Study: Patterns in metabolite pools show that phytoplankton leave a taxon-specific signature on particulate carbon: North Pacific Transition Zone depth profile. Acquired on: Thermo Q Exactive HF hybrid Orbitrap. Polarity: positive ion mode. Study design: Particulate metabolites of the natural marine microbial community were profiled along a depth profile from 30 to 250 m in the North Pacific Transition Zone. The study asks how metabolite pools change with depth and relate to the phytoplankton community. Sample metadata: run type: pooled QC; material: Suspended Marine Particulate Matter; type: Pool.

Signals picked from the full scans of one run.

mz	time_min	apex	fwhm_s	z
186.124	7.24	1.2e6	166	-
153.077	7.24	8.7e5	28	-
136.051	7.24	2.6e5	22	-
213.094	7.24	1.9e5	54	-
133.032	7.24	1.9e5	21	-
86.097	7.26	4.5e5	21	-
118.418	7.27	2.0e5	5	-
234.918	7.33	2.0e5	76	-
117.991	7.33	1.9e5	11	-
84.081	7.35	8.2e5	5	-
118.419	7.36	4.0e5	8	-
442.869	7.36	2.4e5	69	-
84.081	7.39	8.0e5	204	-
118.154	7.39	3.8e5	10	-
322.847	7.39	2.8e5	72	-
236.916	7.39	1.9e5	77	-
235.165	7.41	3.5e5	10	-
118.018	7.41	2.3e5	4	-
118.182	7.41	2.1e5	13	-
117.755	7.42	4.4e5	12	-
444.867	7.42	2.0e5	77	-
324.846	7.44	3.8e5	59	-
326.844	7.44	2.1e5	32	-
118.086	7.45	3.8e8	17	1
141.066	7.45	2.6e6	15	1
119.083	7.45	1.5e6	17	-
204.123	7.45	1.2e6	19	1
424.186	7.45	1.9e5	111	-
118.020	7.48	2.1e5	4	-
237.911	7.50	7.1e5	79	-
118.419	7.50	2.2e5	5	-
233.915	7.51	3.6e6	79	-
423.183	7.51	9.9e5	347	-
113.091	7.51	2.1e5	225	-
131.118	7.53	2.9e5	270	-
90.092	7.56	7.6e5	149	-
63.064	7.56	3.0e5	535	-
152.057	7.60	2.3e5	15	-
103.956	7.65	2.0e5	95	-
188.071	7.77	2.3e5	17	1
